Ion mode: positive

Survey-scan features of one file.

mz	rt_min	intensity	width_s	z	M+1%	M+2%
132.102	12.07	6.6e4	7	-	-	-
810.899	12.07	6.1e4	12	-	-	-
377.041	12.07	5.9e4	50	-	-	-
173.127	12.09	8.5e4	13	1	17	-
1232.788	12.09	5.4e4	13	1	68	-
263.142	12.09	5.3e4	10	-	-	-
173.129	12.12	6.5e4	9	1	22	-
263.142	12.15	8.8e4	12	-	-	-
182.081	12.21	1.6e5	6	-	-	-
223.108	12.21	1.6e5	6	-	-	-
182.079	12.21	4.3e4	8	-	-	-
377.041	12.25	5.2e4	8	-	-	-
380.032	12.32	9.0e4	335	-	-	-
173.129	12.45	2.6e5	6	1	15	-
380.300	12.49	5.1e4	11	-	-	-
384.222	12.52	5.9e5	9	-	-	-
173.128	12.52	4.8e5	9	1	8	-
384.218	12.52	1.2e5	9	-	-	-
173.126	12.52	1.1e5	9	-	-	-
384.213	12.52	8.4e4	9	-	-	-
132.102	12.52	5.7e4	7	-	-	-
1232.788	12.52	5.1e4	11	1	85	-
270.154	12.78	2.5e5	9	-	-	-
253.128	12.78	1.6e5	9	-	-	-
270.153	12.78	7.0e4	9	-	-	-
253.126	12.78	5.7e4	7	-	-	-
270.150	12.78	5.3e4	9	-	-	-
798.287	12.99	5.6e4	9	-	-	-
781.260	12.99	5.0e4	9	-	-	-
469.353	13.18	4.2e4	35	-	-	-
379.038	13.18	3.7e4	44	-	-	-
380.032	13.22	8.6e4	52	1	22	-
519.181	13.25	4.6e4	8	-	-	-
236.184	13.29	3.8e4	33	-	-	-
540.611	13.54	4.5e4	57	-	-	-
508.148	13.58	7.2e4	15	-	-	-
469.353	13.58	4.3e4	26	-	-	-
325.139	13.72	8.3e5	8	1	12	-
325.136	13.72	1.6e5	8	-	-	-
325.132	13.72	1.1e5	8	-	-	-
360.132	13.72	4.1e4	6	-	-	-
328.160	13.87	4.1e4	9	-	-	-
377.041	13.91	5.5e4	144	-	-	-
508.148	13.91	4.5e4	9	-	-	-
266.232	13.91	3.7e4	49	-	-	-
328.088	14.20	3.9e4	6	-	-	-
379.038	14.23	4.3e4	81	-	-	-
266.232	14.27	3.7e4	31	-	-	-
540.612	14.32	4.0e4	50	3	97	-
474.106	14.36	4.7e4	6	-	-	-
469.353	14.36	4.0e4	55	-	-	-
236.184	14.39	3.9e4	75	-	-	-
506.186	14.46	1.1e5	15	-	-	-
482.089	14.54	4.6e4	14	-	-	-
207.114	14.61	7.2e4	12	-	-	-
207.113	14.65	1.0e6	10	1	2	-
166.086	14.65	6.6e5	12	1	7	-
207.110	14.65	1.8e5	10	1	13	-
166.084	14.65	1.2e5	12	1	9	-
630.141	14.65	1.1e5	12	1	23	-
166.085	14.65	9.9e4	10	1	11	-
795.220	14.65	9.2e4	8	-	-	-
1266.769	14.65	6.4e4	10	1	49	-
166.086	14.69	5.6e5	8	1	8	-
207.112	14.69	1.8e5	12	-	-	-
473.212	14.71	2.0e5	10	-	-	-
308.134	14.74	1.4e5	11	-	-	-
308.132	14.74	3.9e4	14	-	-	-
660.114	14.77	1.0e5	7	-	-	-
659.913	14.77	8.5e4	7	-	-	-
824.891	14.77	3.8e4	5	-	-	-
471.103	14.80	8.3e4	10	-	-	-
316.085	14.83	4.1e4	12	-	-	-
482.089	14.88	2.0e5	12	1	15	10
385.106	14.88	1.2e5	12	1	19	-
379.038	14.91	4.7e4	22	1	13	-
429.132	14.94	6.2e4	11	-	-	-
266.232	14.94	3.9e4	21	-	-	-
536.197	15.01	5.9e4	13	-	-	-
346.095	15.09	6.8e4	12	-	-	-
236.184	15.09	4.7e4	55	-	-	-
220.118	15.12	1.2e5	10	1	12	-
469.353	15.18	4.1e4	46	1	44	-
266.232	15.21	4.0e4	14	-	-	-
354.078	15.24	2.3e5	12	-	-	-
235.180	15.24	2.2e5	214	-	-	-
354.075	15.24	4.4e4	12	-	-	-
354.070	15.24	3.9e4	10	-	-	-
506.186	15.32	5.4e4	13	-	-	-
503.187	15.39	6.0e4	13	-	-	-
346.095	15.43	4.7e4	10	-	-	-
566.207	15.50	4.8e4	11	-	-	-
266.232	15.72	4.1e4	27	-	-	-
485.119	15.72	3.9e4	14	-	-	-
469.353	15.72	3.7e4	11	-	-	-
236.184	15.84	4.8e4	27	-	-	-
540.612	15.88	4.5e4	99	-	-	-
256.175	15.94	5.2e4	9	-	-	-
266.232	16.06	4.3e4	104	-	-	-
235.180	16.39	2.6e5	111	1	20	-
